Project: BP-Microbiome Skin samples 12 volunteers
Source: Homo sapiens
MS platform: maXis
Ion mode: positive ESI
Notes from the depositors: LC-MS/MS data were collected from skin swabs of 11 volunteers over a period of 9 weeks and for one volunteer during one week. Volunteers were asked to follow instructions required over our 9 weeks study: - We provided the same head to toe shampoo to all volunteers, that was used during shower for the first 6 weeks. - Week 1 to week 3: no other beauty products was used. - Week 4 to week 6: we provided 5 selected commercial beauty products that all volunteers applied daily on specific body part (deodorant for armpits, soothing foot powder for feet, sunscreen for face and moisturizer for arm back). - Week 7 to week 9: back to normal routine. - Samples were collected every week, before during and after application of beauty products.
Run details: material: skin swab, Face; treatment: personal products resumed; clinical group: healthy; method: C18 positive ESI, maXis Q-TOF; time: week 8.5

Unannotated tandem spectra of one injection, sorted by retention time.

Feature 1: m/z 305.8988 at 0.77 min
136.928(18);190.872(30);206.987(21);208.881(26);226.890(50);237.884(18)
246.857(19);254.887(28);264.875(34);266.912(21);281.889(21);282.884(100)
283.883(19);293.050(24)

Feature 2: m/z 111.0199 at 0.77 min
79.014(12);87.003(16);91.027(10);96.010(18);97.011(9);98.922(6)
98.956(6);99.013(100)

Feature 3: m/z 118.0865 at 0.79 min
99.947(13);118.087(100)

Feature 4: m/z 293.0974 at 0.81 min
84.044(11);114.053(12);132.067(42);133.064(10);150.982(14);155.882(14)
158.041(10);159.093(14);160.060(100);161.066(18);248.087(10);255.040(10)
276.209(10);293.101(61)

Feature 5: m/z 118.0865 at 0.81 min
116.968(13);116.988(2);117.052(15);118.087(100);118.111(13)

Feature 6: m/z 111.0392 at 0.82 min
87.002(99);91.031(77);96.013(75);98.938(45);99.015(100)

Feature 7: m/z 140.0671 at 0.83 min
84.956(31);94.046(70);97.068(46);140.070(100)

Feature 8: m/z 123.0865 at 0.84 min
79.019(84);81.075(62);82.024(79);88.022(50);88.096(28);91.027(71)
97.013(74);97.030(100);102.034(74);105.072(85);106.974(68);117.028(29)
123.086(58)

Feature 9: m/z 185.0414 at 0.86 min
98.958(17);113.967(28);116.065(21);126.061(13);142.962(19);143.938(10)
143.993(23);160.973(29);185.043(100)

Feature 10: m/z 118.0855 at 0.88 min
99.043(12);118.086(100)

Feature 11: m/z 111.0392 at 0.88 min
87.002(70);98.954(80);99.013(54);105.884(20);106.037(100)

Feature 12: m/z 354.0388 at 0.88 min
99.955(83);115.037(83);116.964(81);179.998(56);199.040(65);203.048(95)
234.109(83);234.928(57);247.037(51);267.050(64);268.043(58);293.040(100)
311.045(87);338.337(52)

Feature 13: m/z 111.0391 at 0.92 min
74.974(26);79.015(17);87.017(63);88.025(68);91.031(68);96.010(77)
97.013(74);99.015(100);99.031(61);100.030(79);102.928(55);105.016(62)

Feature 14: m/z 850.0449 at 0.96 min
183.094(26);236.961(39);483.909(29);501.960(30);503.503(36);569.018(37)
645.095(31);675.982(29);676.956(27);678.840(27);775.870(29);808.000(100)
808.986(32);850.041(46)

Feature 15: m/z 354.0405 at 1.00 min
91.042(100);153.991(47);203.051(44);216.109(40);229.003(69);250.976(41)
267.045(49);293.016(76);293.046(41);293.247(51);297.035(55);311.038(37)
311.062(33);339.015(64)

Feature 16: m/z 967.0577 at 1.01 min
231.080(21);321.924(35);340.991(17);423.026(21);438.044(25);441.233(28)
488.942(23);500.999(18);679.985(23);806.946(21);922.009(100);923.001(56)
923.183(18);964.009(19)

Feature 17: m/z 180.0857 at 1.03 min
135.080(67);156.036(61);157.974(100);160.979(63);161.964(49)

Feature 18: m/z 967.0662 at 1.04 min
303.206(20);485.056(17);508.960(17);518.928(18);565.973(27);567.014(25)
678.965(18);679.053(26);773.857(21);789.982(20);877.978(18);922.006(100)
923.019(28);923.045(19)

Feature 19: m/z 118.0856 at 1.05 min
116.966(22);117.054(6);117.112(16);118.085(100)

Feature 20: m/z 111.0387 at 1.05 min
87.006(92);88.021(88);90.947(36);93.041(63);99.011(95);100.959(84)
105.012(89);108.013(100)

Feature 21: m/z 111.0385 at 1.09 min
77.995(96);87.006(99);97.027(100);98.894(54);99.015(75)

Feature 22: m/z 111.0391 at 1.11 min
87.000(19);88.023(83);90.900(22);97.027(93);99.019(100);111.042(90)

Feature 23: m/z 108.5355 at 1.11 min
81.032(93);87.004(100);100.108(34);104.016(95)

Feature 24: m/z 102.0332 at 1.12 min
79.019(84);88.022(100);97.039(30)

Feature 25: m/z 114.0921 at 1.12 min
114.091(100)

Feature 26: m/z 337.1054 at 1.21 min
161.123(85);205.118(35);206.093(89);235.053(70);278.991(96);281.233(61)
318.849(100);320.291(96);335.066(87)

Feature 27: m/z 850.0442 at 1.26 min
256.977(33);288.001(32);319.939(30);338.920(38);401.092(34);601.960(44)
610.506(49);624.754(49);675.976(57);726.578(72);727.012(32);808.001(100)
808.999(29);850.042(47)

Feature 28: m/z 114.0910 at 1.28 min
87.047(51);99.712(5);108.499(40);114.088(100)

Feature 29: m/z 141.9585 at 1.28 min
97.062(100);106.962(30);125.072(16)

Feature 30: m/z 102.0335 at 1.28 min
79.019(100);82.895(8);88.023(71);97.028(91)
